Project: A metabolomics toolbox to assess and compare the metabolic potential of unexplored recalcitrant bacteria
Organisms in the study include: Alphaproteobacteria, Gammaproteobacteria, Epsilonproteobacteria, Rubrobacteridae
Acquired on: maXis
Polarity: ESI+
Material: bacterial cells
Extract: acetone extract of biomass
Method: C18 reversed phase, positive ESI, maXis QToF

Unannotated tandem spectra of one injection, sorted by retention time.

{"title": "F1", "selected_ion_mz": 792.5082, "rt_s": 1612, "ions": [[758.5166,100],[759.0190,81],[759.5197,41],[760.0215,13],[760.5215,4]]}

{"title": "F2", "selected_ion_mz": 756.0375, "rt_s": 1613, "ions": [[309.2800,100],[310.2832,24],[756.0392,7],[271.1534,4],[95.0857,4],[69.0699,4],[81.0698,3],[83.0855,3],[353.3062,3],[393.2101,2],[683.4727,2],[753.4980,2],[349.1844,2],[93.0700,2],[97.1019,2],[311.2882,2],[753.9982,2]]}

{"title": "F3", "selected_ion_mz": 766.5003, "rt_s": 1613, "ions": [[766.5048,100],[309.2800,4],[736.5049,3]]}

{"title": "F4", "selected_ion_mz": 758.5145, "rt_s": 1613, "ions": [[758.5165,100],[309.2800,8],[310.2834,2]]}

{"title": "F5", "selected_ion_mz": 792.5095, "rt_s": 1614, "ions": [[758.5164,100],[759.0179,90],[759.5193,45],[760.0208,16],[760.5215,4]]}

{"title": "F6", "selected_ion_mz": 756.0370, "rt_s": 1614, "ions": [[309.2794,100],[310.2832,24],[756.0369,8],[69.0699,4],[83.0855,4],[753.9954,4],[271.1519,4],[95.0858,3],[81.0700,3],[753.4954,3],[754.4965,3],[311.2861,3],[97.1015,3],[315.1797,2],[393.2110,2],[67.0542,2],[291.2680,2]]}

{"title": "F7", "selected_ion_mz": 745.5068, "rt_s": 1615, "ions": [[745.5081,100],[309.2791,3],[283.2637,3],[284.2669,1],[310.2833,1],[743.5347,1]]}

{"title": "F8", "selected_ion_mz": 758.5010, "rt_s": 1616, "ions": [[309.2794,100],[310.2827,25]]}

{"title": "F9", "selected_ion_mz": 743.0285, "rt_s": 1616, "ions": [[283.2641,100],[309.2794,82],[743.0303,25],[310.2825,16],[284.2677,15],[265.9635,10],[81.0698,8]]}

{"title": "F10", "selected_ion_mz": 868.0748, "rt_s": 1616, "ions": [[868.0759,100],[745.5077,8],[255.0323,7],[746.0097,6],[759.0187,5],[758.5153,4]]}

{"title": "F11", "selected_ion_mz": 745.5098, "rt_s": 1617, "ions": [[745.5084,100],[283.2640,4],[309.2792,3],[284.2672,1],[310.2816,1]]}

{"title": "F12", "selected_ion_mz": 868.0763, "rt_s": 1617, "ions": [[868.0759,100],[255.0330,7],[745.5076,4],[746.0080,4],[759.0214,3],[758.5196,3]]}
